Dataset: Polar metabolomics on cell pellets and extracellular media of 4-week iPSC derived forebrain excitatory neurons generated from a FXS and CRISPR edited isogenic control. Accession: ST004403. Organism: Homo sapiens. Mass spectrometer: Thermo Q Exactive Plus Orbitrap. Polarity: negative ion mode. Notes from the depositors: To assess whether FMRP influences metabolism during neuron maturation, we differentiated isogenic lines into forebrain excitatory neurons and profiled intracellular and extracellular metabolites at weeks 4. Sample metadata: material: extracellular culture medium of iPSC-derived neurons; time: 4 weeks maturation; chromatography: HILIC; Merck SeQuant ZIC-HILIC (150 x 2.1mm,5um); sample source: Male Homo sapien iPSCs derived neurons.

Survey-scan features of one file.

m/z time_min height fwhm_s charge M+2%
115.050 13.79 2.4e5 20 - -
187.098 13.79 1.7e5 20 - -
99.055 13.79 1.4e5 13 - -
148.070 13.79 1.3e5 6 - -
106.043 13.79 1.3e5 7 - -
101.034 13.79 1.2e5 16 - -
136.039 13.79 1.2e5 20 - -
195.051 13.79 1.2e5 6 - -
156.031 13.79 1.1e5 6 - -
312.122 13.79 1.1e5 4 - -
308.127 13.79 1.0e5 7 - -
234.063 13.79 9.9e4 4 - -
82.048 13.79 9.4e4 7 - -
128.071 13.79 9.4e4 12 - -
261.111 13.79 9.1e4 4 - -
220.147 13.79 8.4e4 6 - -
80.964 13.82 5.1e5 158 - -
122.043 13.82 9.9e4 6 - -
248.115 13.84 8.5e4 4 - -
94.029 13.86 7.9e5 12 - -
185.083 13.86 7.6e5 12 - -
193.072 13.86 6.9e5 12 - -
176.046 13.86 6.7e5 10 - -
119.060 13.86 6.5e5 10 - -
110.024 13.86 6.5e5 12 - -
159.030 13.86 5.5e5 12 - -
127.050 13.86 5.3e5 10 - -
165.041 13.86 3.7e5 10 - -
117.045 13.86 3.6e5 12 - -
93.044 13.86 2.7e5 12 - -
126.019 13.86 2.4e5 12 - -
153.066 13.86 2.3e5 20 - -
74.992 13.86 2.0e5 213 - -
127.014 13.86 1.9e5 17 - -
165.066 13.86 1.5e5 19 - -
241.121 13.86 1.1e5 4 - -
236.094 13.86 9.0e4 3 - -
255.100 13.87 4.5e5 9 - -
229.084 13.87 4.3e5 9 - -
251.105 13.87 2.6e5 9 1 -
